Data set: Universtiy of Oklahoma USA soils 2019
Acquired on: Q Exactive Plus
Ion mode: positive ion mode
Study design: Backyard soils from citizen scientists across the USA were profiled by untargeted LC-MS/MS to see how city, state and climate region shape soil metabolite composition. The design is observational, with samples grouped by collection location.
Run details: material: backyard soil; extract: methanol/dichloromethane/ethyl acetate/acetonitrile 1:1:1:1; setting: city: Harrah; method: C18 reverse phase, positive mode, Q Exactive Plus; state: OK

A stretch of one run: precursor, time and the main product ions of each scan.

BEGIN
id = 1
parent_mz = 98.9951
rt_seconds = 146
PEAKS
- m=55.0549 h=2
- m=56.9655 h=100
- m=60.0451 h=7
- m=71.0497 h=7
- m=71.0552 h=4
- m=71.0607 h=2
- m=72.0448 h=3
- m=72.9375 h=12
- m=73.9000 h=2
- m=77.9990 h=4
- m=79.0547 h=3
- m=81.0453 h=4
- m=81.0703 h=3
- m=82.0291 h=2
- m=87.0044 h=82
- m=88.0047 h=16
- m=88.0238 h=2
- m=90.9480 h=8
- m=96.0096 h=4
- m=97.0097 h=3
END

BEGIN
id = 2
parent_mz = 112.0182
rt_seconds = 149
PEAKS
- m=56.0501 h=2
- m=56.9655 h=31
- m=61.0404 h=14
- m=68.0081 h=25
- m=70.0657 h=3
- m=70.9424 h=15
- m=77.0133 h=66
- m=84.0450 h=2
- m=84.0811 h=5
- m=86.0183 h=18
- m=88.0046 h=4
- m=88.9529 h=3
- m=89.0023 h=100
- m=97.0104 h=3
- m=98.0076 h=53
END

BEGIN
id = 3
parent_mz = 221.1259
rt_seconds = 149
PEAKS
- m=84.9602 h=3
- m=90.9770 h=42
- m=156.9740 h=12
- m=174.9848 h=100
- m=179.9903 h=6
- m=186.0899 h=3
- m=194.1152 h=6
- m=198.0008 h=38
- m=221.1267 h=14
END

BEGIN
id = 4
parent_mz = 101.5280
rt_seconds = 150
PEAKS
- m=56.9655 h=100
- m=70.0131 h=18
- m=79.0183 h=56
- m=88.0235 h=16
END

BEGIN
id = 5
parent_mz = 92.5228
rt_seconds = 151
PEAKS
- m=56.9655 h=4
- m=59.9614 h=2
- m=60.9583 h=100
- m=81.0147 h=17
- m=90.0199 h=9
END

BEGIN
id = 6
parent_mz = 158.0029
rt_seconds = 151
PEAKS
- m=56.9654 h=4
- m=78.9975 h=23
- m=84.9599 h=3
- m=97.0079 h=66
- m=106.9921 h=58
- m=120.0233 h=2
- m=125.0025 h=100
- m=130.0079 h=4
- m=148.0183 h=4
- m=158.0025 h=3
END

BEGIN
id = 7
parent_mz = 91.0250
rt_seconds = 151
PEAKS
- m=56.9655 h=100
- m=70.0130 h=5
- m=79.0183 h=16
- m=88.0234 h=8
END

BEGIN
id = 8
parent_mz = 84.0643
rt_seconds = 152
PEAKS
- m=56.0502 h=100
- m=60.9583 h=11
- m=67.0547 h=3
- m=72.0283 h=10
END

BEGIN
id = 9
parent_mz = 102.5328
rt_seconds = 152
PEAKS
- m=56.9655 h=100
- m=70.0131 h=9
- m=79.0184 h=47
- m=88.0235 h=22
END

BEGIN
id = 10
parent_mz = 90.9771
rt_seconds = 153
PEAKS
- m=56.9655 h=100
- m=70.0128 h=4
- m=79.0183 h=15
- m=88.0236 h=6
END

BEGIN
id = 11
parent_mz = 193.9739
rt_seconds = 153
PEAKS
- m=58.0658 h=25
- m=107.0493 h=16
- m=135.0440 h=100
END

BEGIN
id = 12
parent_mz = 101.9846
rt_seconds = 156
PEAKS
- m=56.9655 h=100
- m=70.0131 h=13
- m=79.0183 h=53
- m=88.0235 h=25
END

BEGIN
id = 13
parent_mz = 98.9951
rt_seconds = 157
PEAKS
- m=56.0503 h=2
- m=56.9655 h=100
- m=60.0451 h=3
- m=71.0498 h=18
- m=71.0575 h=5
- m=71.0611 h=4
- m=72.0449 h=4
- m=72.9377 h=9
- m=77.9994 h=5
- m=79.0549 h=4
- m=81.0704 h=10
- m=87.0045 h=61
- m=88.0046 h=5
- m=88.0233 h=11
- m=90.9480 h=4
- m=96.0098 h=4
- m=97.0097 h=5
END

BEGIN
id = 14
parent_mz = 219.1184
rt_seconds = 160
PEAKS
- m=56.9655 h=12
- m=60.0452 h=3
- m=84.9603 h=30
- m=102.9703 h=4
- m=113.0604 h=3
- m=136.9309 h=17
- m=154.9413 h=42
- m=172.9525 h=91
- m=177.9313 h=3
- m=190.9626 h=18
- m=194.9429 h=5
- m=195.9433 h=49
- m=195.9683 h=14
- m=200.9915 h=13
- m=206.9286 h=6
- m=219.1182 h=100
END

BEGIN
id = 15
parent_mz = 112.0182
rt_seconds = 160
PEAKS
- m=56.9655 h=42
- m=61.0404 h=19
- m=68.0081 h=25
- m=70.0657 h=4
- m=70.9423 h=13
- m=77.0133 h=83
- m=79.9967 h=2
- m=84.0448 h=3
- m=84.0810 h=3
- m=86.0184 h=23
- m=88.0052 h=6
- m=89.0023 h=100
- m=95.0244 h=3
- m=98.0075 h=69
END

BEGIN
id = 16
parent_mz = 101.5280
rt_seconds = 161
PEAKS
- m=56.9655 h=100
- m=70.0131 h=20
- m=79.0183 h=56
- m=88.0235 h=16
END

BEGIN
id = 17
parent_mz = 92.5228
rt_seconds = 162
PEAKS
- m=60.9584 h=100
- m=73.9567 h=3
- m=81.0149 h=14
- m=90.0201 h=5
END

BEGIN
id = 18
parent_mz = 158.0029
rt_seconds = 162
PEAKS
- m=56.9655 h=4
- m=78.9976 h=24
- m=84.9601 h=2
- m=97.0079 h=74
- m=106.9922 h=57
- m=120.0237 h=3
- m=125.0026 h=100
- m=130.0080 h=5
- m=148.0185 h=6
- m=158.0030 h=3
END

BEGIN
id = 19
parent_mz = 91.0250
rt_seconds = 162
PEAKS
- m=56.9655 h=100
- m=79.0185 h=11
- m=88.0235 h=7
END

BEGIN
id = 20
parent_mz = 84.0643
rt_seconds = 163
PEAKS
- m=56.0502 h=100
- m=60.9584 h=12
- m=67.0550 h=3
- m=72.0284 h=10
END

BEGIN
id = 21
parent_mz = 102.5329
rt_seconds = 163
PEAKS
- m=56.9655 h=100
- m=70.0131 h=13
- m=79.0184 h=43
- m=88.0235 h=23
END

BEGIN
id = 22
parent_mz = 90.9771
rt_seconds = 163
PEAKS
- m=56.9655 h=100
- m=58.5052 h=4
- m=67.5105 h=17
- m=76.5156 h=9
- m=79.0185 h=13
- m=88.0234 h=3
END

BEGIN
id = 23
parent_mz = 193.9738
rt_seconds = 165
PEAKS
- m=58.0658 h=27
- m=107.0494 h=19
- m=135.0440 h=100
END

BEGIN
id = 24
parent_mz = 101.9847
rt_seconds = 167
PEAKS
- m=56.9655 h=100
- m=70.0131 h=13
- m=79.0184 h=49
- m=88.0235 h=21
END

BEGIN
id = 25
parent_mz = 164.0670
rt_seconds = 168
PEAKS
- m=56.9656 h=4
- m=61.0682 h=2
- m=80.9454 h=4
- m=81.9454 h=5
- m=82.0141 h=18
- m=84.9601 h=11
- m=100.0247 h=100
- m=116.9663 h=8
- m=117.9661 h=11
- m=118.0350 h=25
- m=120.1015 h=3
- m=123.0401 h=10
- m=139.0291 h=8
- m=139.9818 h=10
- m=140.0298 h=5
- m=140.9820 h=32
- m=141.0248 h=76
- m=164.0692 h=5
END

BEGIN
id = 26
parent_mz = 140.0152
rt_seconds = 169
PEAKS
- m=56.9655 h=17
- m=74.0970 h=100
- m=80.9456 h=10
- m=98.9561 h=3
- m=114.0893 h=9
- m=116.9659 h=32
END

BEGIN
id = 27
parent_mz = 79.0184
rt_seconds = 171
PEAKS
- m=56.9655 h=100
- m=58.5052 h=4
- m=63.9983 h=10
- m=67.5105 h=13
- m=70.6279 h=2
- m=70.9702 h=7
- m=76.5156 h=3
- m=79.0180 h=3
- m=79.0219 h=10
END

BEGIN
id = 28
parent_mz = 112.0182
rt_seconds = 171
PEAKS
- m=56.9655 h=44
- m=59.0027 h=3
- m=60.0451 h=4
- m=61.0403 h=13
- m=68.0081 h=37
- m=70.0656 h=4
- m=70.9424 h=18
- m=77.0133 h=84
- m=84.0812 h=3
- m=86.0185 h=28
- m=88.0048 h=3
- m=89.0023 h=100
- m=95.0244 h=4
- m=98.0077 h=66
- m=107.0132 h=3
END

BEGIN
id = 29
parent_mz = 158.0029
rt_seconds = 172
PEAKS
- m=56.9655 h=4
- m=60.9870 h=2
- m=78.9975 h=24
- m=97.0079 h=72
- m=106.9921 h=63
- m=112.0758 h=2
- m=120.0238 h=3
- m=125.0025 h=100
- m=130.0078 h=6
- m=148.0183 h=6
- m=158.0034 h=3
END

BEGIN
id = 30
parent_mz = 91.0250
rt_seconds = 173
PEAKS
- m=56.9655 h=100
- m=77.0133 h=3
- m=79.0184 h=12
- m=88.0234 h=4
END
